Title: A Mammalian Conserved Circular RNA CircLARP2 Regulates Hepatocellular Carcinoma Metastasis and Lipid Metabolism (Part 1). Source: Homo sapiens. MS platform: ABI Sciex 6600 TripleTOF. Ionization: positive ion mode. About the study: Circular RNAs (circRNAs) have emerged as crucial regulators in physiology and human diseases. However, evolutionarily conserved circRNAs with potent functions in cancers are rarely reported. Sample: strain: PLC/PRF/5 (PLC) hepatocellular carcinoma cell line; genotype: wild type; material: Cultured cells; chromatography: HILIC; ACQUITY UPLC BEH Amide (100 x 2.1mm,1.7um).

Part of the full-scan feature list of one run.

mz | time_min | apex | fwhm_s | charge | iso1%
105.044 | 1.00 | 4.4e3 | 5 | - | -
135.085 | 1.00 | 2.9e3 | 7 | - | -
220.106 | 1.00 | 2.5e3 | 16 | - | -
832.582 | 1.00 | 2.3e3 | 6 | 1 | 73
195.122 | 1.01 | 2.0e4 | 11 | 1 | 9
106.028 | 1.01 | 4.7e3 | 9 | - | -
785.592 | 1.01 | 3.6e3 | 5 | - | -
89.059 | 1.01 | 3.1e3 | 13 | - | -
406.352 | 1.01 | 2.4e3 | 9 | - | -
122.678 | 1.02 | 8.0e3 | 8 | - | -
184.133 | 1.02 | 6.9e3 | 11 | - | -
151.095 | 1.02 | 6.0e3 | 13 | - | -
96.044 | 1.02 | 4.5e3 | 8 | - | -
223.140 | 1.02 | 4.4e3 | 12 | - | -
106.031 | 1.02 | 4.4e3 | 7 | - | -
147.077 | 1.02 | 2.5e3 | 7 | - | -
201.158 | 1.03 | 1.1e4 | 7 | 1 | 16
371.225 | 1.03 | 5.9e3 | 15 | - | -
402.388 | 1.03 | 4.6e3 | 8 | - | -
354.334 | 1.03 | 3.6e3 | 10 | - | -
145.074 | 1.03 | 2.7e3 | 4 | - | -
402.394 | 1.04 | 5.3e3 | 5 | 1 | 20
400.377 | 1.04 | 5.1e3 | 7 | 1 | 30
329.315 | 1.04 | 3.2e3 | 7 | - | -
404.334 | 1.04 | 2.8e3 | 7 | 1 | 31
352.315 | 1.04 | 2.5e3 | 5 | - | -
359.310 | 1.04 | 2.4e3 | 7 | - | -
257.100 | 1.06 | 2.4e3 | 8 | - | -
201.160 | 1.07 | 1.1e4 | 11 | - | -
374.362 | 1.09 | 1.7e4 | 7 | 1 | 25
60.044 | 1.09 | 5.5e3 | 12 | - | -
219.172 | 1.09 | 2.3e3 | 5 | - | -
102.054 | 1.10 | 1.3e4 | 12 | - | -
240.151 | 1.11 | 1.3e4 | 12 | 1 | 23
301.369 | 1.11 | 4.4e3 | 9 | - | -
389.252 | 1.11 | 3.4e3 | 5 | - | -
284.295 | 1.11 | 3.4e3 | 11 | - | -
82.052 | 1.11 | 2.6e3 | 10 | - | -
324.285 | 1.11 | 2.4e3 | 7 | - | -
261.127 | 1.12 | 1.4e4 | 7 | 1 | 15
261.130 | 1.13 | 1.5e4 | 15 | - | -
133.085 | 1.13 | 1.1e4 | 24 | - | -
288.288 | 1.14 | 2.3e4 | 8 | - | -
256.174 | 1.14 | 5.7e3 | 11 | 1 | 15
372.227 | 1.14 | 2.5e3 | 10 | - | -
706.530 | 1.15 | 7.1e3 | 11 | - | -
131.088 | 1.15 | 6.1e3 | 11 | - | -
277.102 | 1.15 | 5.2e3 | 16 | - | -
818.595 | 1.15 | 2.4e3 | 13 | - | -
218.092 | 1.16 | 5.8e3 | 8 | - | -
124.085 | 1.16 | 5.6e3 | 37 | - | -
367.126 | 1.16 | 4.7e3 | 6 | - | -
476.301 | 1.16 | 4.1e3 | 14 | - | -
280.264 | 1.16 | 4.0e3 | 10 | - | -
320.306 | 1.16 | 3.1e3 | 5 | - | -
286.311 | 1.17 | 3.6e3 | 8 | - | -
312.360 | 1.17 | 3.1e3 | 19 | 1 | 34
272.256 | 1.17 | 2.8e3 | 10 | - | -
767.570 | 1.17 | 2.3e3 | 14 | - | -
273.427 | 1.18 | 1.0e4 | 9 | - | -
390.357 | 1.18 | 8.5e3 | 6 | 1 | 36
177.112 | 1.18 | 7.0e3 | 24 | 1 | 15
296.258 | 1.18 | 6.5e3 | 5 | 1 | 16
285.177 | 1.19 | 3.2e3 | 9 | - | -
702.557 | 1.19 | 3.0e3 | 17 | - | -
257.264 | 1.19 | 2.9e3 | 4 | - | -
207.124 | 1.19 | 2.9e3 | 12 | - | -
284.085 | 1.19 | 2.4e3 | 4 | - | -
390.256 | 1.19 | 2.3e3 | 11 | - | -
219.171 | 1.20 | 3.7e3 | 2 | - | -
719.568 | 1.20 | 3.5e3 | 11 | - | -
387.265 | 1.20 | 3.0e3 | 7 | - | -
317.281 | 1.20 | 2.7e3 | 2 | - | -
70.065 | 1.21 | 2.2e4 | 13 | - | -
704.519 | 1.21 | 4.8e3 | 29 | - | -
258.282 | 1.21 | 3.8e3 | 5 | - | -
812.609 | 1.21 | 2.9e3 | 21 | - | -
279.160 | 1.21 | 2.5e3 | 10 | - | -
750.536 | 1.21 | 2.3e3 | 11 | - | -
111.054 | 1.21 | 1.9e4 | 60 | - | -
391.363 | 1.21 | 3.2e3 | 2 | - | -
339.291 | 1.21 | 3.1e3 | 4 | - | -
334.292 | 1.21 | 2.6e3 | 13 | - | -
329.314 | 1.21 | 2.3e3 | 4 | - | -
296.254 | 1.22 | 5.8e3 | 4 | - | -
785.583 | 1.22 | 4.8e3 | 17 | - | -
285.182 | 1.22 | 4.3e3 | 6 | - | -
233.170 | 1.23 | 4.0e3 | 3 | - | -
260.257 | 1.23 | 3.6e3 | 5 | - | -
748.526 | 1.23 | 3.3e3 | 11 | - | -
157.973 | 1.23 | 3.1e3 | 52 | - | -
789.604 | 1.23 | 2.8e3 | 4 | - | -
375.365 | 1.23 | 2.6e3 | 6 | - | -
305.155 | 1.24 | 1.6e4 | 13 | 1 | 15
285.099 | 1.24 | 3.2e3 | 14 | - | -
125.070 | 1.24 | 2.8e3 | 16 | - | -
279.092 | 1.24 | 2.6e3 | 6 | - | -
726.553 | 1.24 | 2.5e3 | 51 | - | -
110.070 | 1.24 | 2.3e3 | 14 | - | -
177.110 | 1.25 | 6.8e3 | 9 | - | -
